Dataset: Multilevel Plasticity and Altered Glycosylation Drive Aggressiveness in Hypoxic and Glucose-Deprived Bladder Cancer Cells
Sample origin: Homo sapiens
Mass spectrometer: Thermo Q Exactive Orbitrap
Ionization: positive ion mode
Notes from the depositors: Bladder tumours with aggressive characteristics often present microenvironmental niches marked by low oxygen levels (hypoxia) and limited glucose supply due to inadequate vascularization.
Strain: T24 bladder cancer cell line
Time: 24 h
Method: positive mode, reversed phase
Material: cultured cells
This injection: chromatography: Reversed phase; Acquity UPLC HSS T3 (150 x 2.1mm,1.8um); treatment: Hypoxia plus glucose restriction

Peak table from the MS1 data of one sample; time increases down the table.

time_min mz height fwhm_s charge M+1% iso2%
11.59 447.3812 5.6e4 58 - - -
11.59 562.5551 5.2e4 12 - - -
11.59 573.4684 4.3e4 9 - - -
11.61 447.3469 1.0e5 16 - - -
11.63 591.4581 1.4e5 309 - - -
11.63 194.0800 7.3e4 346 - - -
11.63 151.0368 5.3e4 19 - - -
11.63 583.5299 5.2e4 19 - - -
11.63 149.9884 5.1e4 30 - - -
11.63 130.0434 4.8e4 9 - - -
11.65 555.4974 5.0e4 21 - - -
11.65 834.5939 5.0e4 13 - - -
11.67 427.3780 3.4e5 11 1 26 -
11.67 444.4047 1.6e5 11 1 31 -
11.67 121.9663 5.0e4 27 - - -
11.67 109.0845 5.0e4 59 - - -
11.70 607.4890 1.2e5 310 - - -
11.70 130.1508 7.1e4 15 - - -
11.70 618.5248 6.3e4 43 - - -
11.70 90.0919 4.7e4 8 - - -
11.72 144.1747 1.1e5 358 - - -
11.72 500.4251 5.4e4 52 - - -
11.72 174.1356 4.6e4 30 - - -
11.74 130.1672 7.2e4 11 - - -
11.74 680.4791 7.1e4 56 - - -
11.74 150.0472 6.7e4 20 - - -
11.76 174.1147 6.3e4 12 - - -
11.76 154.1228 4.8e4 15 - - -
11.79 256.1753 6.0e4 192 - - -
11.79 456.3625 5.6e4 19 - - -
11.79 557.5298 5.5e4 21 - - -
11.79 174.1408 5.3e4 9 - - -
11.79 214.0157 4.5e4 13 - - -
11.81 465.4423 1.4e5 5 - - -
11.81 484.4631 4.6e4 8 - - -
11.81 103.0951 4.5e4 16 - - -
11.81 477.4287 4.0e4 15 - - -
11.81 443.4439 3.8e4 9 - - -
11.83 150.0310 4.7e4 26 - - -
11.83 484.3940 4.5e4 22 - - -
11.83 693.5244 3.9e4 11 - - -
11.83 110.0717 3.8e4 12 - - -
11.85 909.2350 5.6e4 151 - - -
11.85 130.1988 5.1e4 12 - - -
11.85 151.1118 4.7e4 16 - - -
11.88 525.4870 4.5e4 11 - - -
11.90 177.1023 5.0e4 83 - - -
11.90 283.1750 4.2e4 19 - - -
11.92 240.1804 6.1e4 48 - - -
11.92 601.4991 4.3e4 11 - - -
11.94 176.1351 5.1e4 11 - - -
11.94 174.0664 4.0e4 11 - - -
11.97 545.3984 1.5e5 5 - - -
11.97 245.1359 7.0e4 30 - - -
11.97 834.5944 4.0e4 12 - - -
11.97 154.1228 3.9e4 9 - - -
11.99 130.1227 1.0e5 40 - - -
11.99 549.4299 5.5e4 26 - - -
11.99 150.0432 4.5e4 5 - - -
11.99 171.0992 4.4e4 17 - - -
12.01 620.5412 3.9e4 9 - - -
12.03 465.4286 4.5e4 11 - - -
12.03 139.0747 4.4e4 20 - - -
12.06 239.1488 2.5e5 314 - - -
12.06 548.5397 8.2e4 312 - - -
12.06 190.9572 7.6e4 245 - - -
12.06 130.0435 5.3e4 19 - - -
12.06 214.0157 4.7e4 20 - - -
12.06 617.4731 4.3e4 13 - - -
12.08 758.2193 2.2e5 302 - - -
12.08 832.5821 1.4e5 110 - - -
12.08 174.0905 5.5e4 20 - - -
12.08 451.4129 5.4e4 35 - - -
12.08 159.1573 5.2e4 51 - - -
12.08 516.4558 5.0e4 32 - - -
12.08 447.3472 4.6e4 8 - - -
12.10 371.1011 2.9e5 7 - - -
12.10 223.0636 1.8e5 7 - - -
12.10 445.1200 1.2e5 5 - - -
12.10 86.0971 5.5e4 13 - - -
12.10 163.1117 5.4e4 39 - - -
12.10 174.1200 4.5e4 28 - - -
12.10 123.0808 4.2e4 19 - - -
12.12 479.4264 4.9e4 7 - - -
12.12 584.5414 4.4e4 27 - - -
12.14 747.6071 6.1e4 62 - - -
12.14 561.4685 5.7e4 8 - - -
12.14 614.4976 4.8e4 16 - - -
12.17 283.1749 4.9e4 9 - - -
12.17 599.4835 4.7e4 7 - - -
12.17 137.1070 4.6e4 43 - - -
12.17 538.5353 4.0e4 7 - - -
12.19 718.5363 1.9e5 134 1 45 -
12.19 587.5202 5.7e4 55 - - -
12.19 251.0469 4.7e4 12 - - -
12.19 482.4052 4.5e4 27 - - -
12.21 521.5289 1.2e5 294 - - -
12.21 720.5506 6.4e4 47 - - -
12.21 178.1589 4.1e4 17 - - -
12.21 435.3815 4.1e4 11 - - -
